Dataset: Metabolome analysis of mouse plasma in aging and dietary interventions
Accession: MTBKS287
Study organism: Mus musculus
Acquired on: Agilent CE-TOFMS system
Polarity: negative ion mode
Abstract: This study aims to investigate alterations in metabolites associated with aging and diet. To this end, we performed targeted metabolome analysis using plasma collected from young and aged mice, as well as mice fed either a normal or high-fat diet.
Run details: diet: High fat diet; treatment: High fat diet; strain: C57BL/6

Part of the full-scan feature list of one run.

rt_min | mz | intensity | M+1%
16.91 | 58.972 | 4.2e3 | -
16.91 | 60.591 | 3.4e3 | -
16.92 | 118.540 | 1.8e3 | -
16.94 | 59.955 | 7.4e3 | -
16.94 | 194.984 | 3.1e3 | -
16.94 | 196.046 | 2.2e3 | -
16.95 | 119.975 | 6.5e3 | -
16.95 | 62.029 | 2.3e3 | -
16.95 | 61.537 | 1.8e3 | -
16.96 | 60.428 | 4.3e3 | -
16.96 | 256.050 | 2.2e3 | -
16.96 | 61.373 | 2.0e3 | -
16.96 | 118.889 | 1.6e3 | -
16.97 | 58.714 | 4.1e3 | -
16.97 | 195.052 | 3.1e3 | -
16.97 | 389.106 | 2.3e3 | -
16.97 | 91.034 | 1.6e3 | -
16.97 | 121.740 | 1.5e3 | -
16.97 | 61.815 | 1.4e3 | -
16.98 | 92.147 | 1.0e4 | -
17.00 | 121.202 | 2.4e3 | -
17.01 | 120.537 | 3.6e3 | -
17.01 | 60.605 | 3.4e3 | -
17.01 | 60.628 | 3.3e3 | -
17.01 | 120.799 | 3.0e3 | -
17.01 | 118.660 | 1.7e3 | -
17.02 | 122.980 | 2.6e3 | -
17.02 | 118.325 | 2.0e3 | -
17.02 | 124.041 | 1.6e3 | -
17.04 | 120.626 | 3.4e3 | -
17.04 | 60.682 | 3.2e3 | -
17.05 | 120.174 | 7.6e3 | -
17.05 | 60.266 | 5.7e3 | -
17.05 | 118.490 | 1.7e3 | -
17.05 | 118.737 | 1.7e3 | -
17.06 | 96.974 | 1.6e3 | -
17.07 | 60.610 | 3.4e3 | -
17.07 | 123.986 | 1.5e3 | -
17.07 | 61.619 | 1.4e3 | -
17.10 | 58.705 | 4.0e3 | -
17.11 | 92.309 | 3.2e3 | -
17.11 | 65.997 | 1.4e3 | -
17.13 | 59.950 | 7.2e3 | -
17.13 | 144.991 | 3.1e3 | -
17.13 | 137.044 | 1.7e3 | -
17.14 | 60.583 | 3.6e3 | -
17.15 | 119.656 | 1.2e4 | -
17.15 | 92.314 | 3.1e3 | -
17.15 | 60.959 | 2.6e3 | -
17.15 | 344.977 | 1.8e3 | -
17.16 | 94.015 | 5.2e3 | -
17.16 | 120.512 | 3.7e3 | -
17.16 | 118.807 | 1.6e3 | -
17.18 | 118.502 | 1.9e3 | -
17.21 | 666.026 | 1.7e3 | -
17.22 | 150.048 | 1.5e3 | -
17.24 | 118.959 | 1.7e3 | -
17.25 | 232.071 | 9.4e3 | -
17.25 | 60.279 | 5.6e3 | -
17.25 | 124.036 | 1.5e3 | -
17.26 | 92.337 | 3.0e3 | -
17.26 | 60.954 | 2.4e3 | -
17.27 | 92.133 | 1.1e4 | -
17.27 | 120.921 | 2.3e3 | -
17.27 | 118.667 | 1.7e3 | -
17.28 | 119.651 | 1.2e4 | -
17.28 | 60.936 | 2.4e3 | -
17.30 | 58.972 | 4.2e3 | -
17.30 | 60.809 | 2.8e3 | -
17.30 | 118.312 | 1.9e3 | -
17.30 | 92.639 | 1.4e3 | -
17.31 | 120.613 | 3.6e3 | -
17.31 | 120.664 | 3.4e3 | -
17.32 | 155.000 | 1.7e3 | -
17.33 | 60.094 | 9.7e3 | -
17.33 | 92.392 | 2.7e3 | -
17.33 | 118.553 | 1.8e3 | -
17.34 | 59.868 | 8.7e3 | -
17.34 | 60.374 | 4.8e3 | -
17.34 | 60.695 | 3.2e3 | -
17.35 | 120.575 | 3.5e3 | -
17.35 | 96.970 | 1.8e3 | -
17.36 | 118.300 | 2.1e3 | -
17.37 | 60.148 | 6.9e3 | -
17.37 | 61.331 | 1.9e3 | -
17.37 | 137.048 | 1.9e3 | -
17.40 | 61.336 | 1.9e3 | -
17.40 | 61.747 | 1.4e3 | -
17.41 | 62.029 | 2.3e3 | -
17.42 | 118.959 | 1.6e3 | -
17.42 | 150.044 | 1.6e3 | -
17.44 | 60.872 | 2.6e3 | -
17.45 | 58.892 | 4.0e3 | -
17.45 | 61.386 | 1.9e3 | -
17.46 | 58.914 | 4.0e3 | -
17.46 | 120.786 | 2.9e3 | -
17.46 | 118.136 | 2.0e3 | -
17.46 | 89.024 | 1.4e3 | -
17.47 | 59.980 | 1.4e4 | -
17.47 | 60.121 | 8.5e3 | -
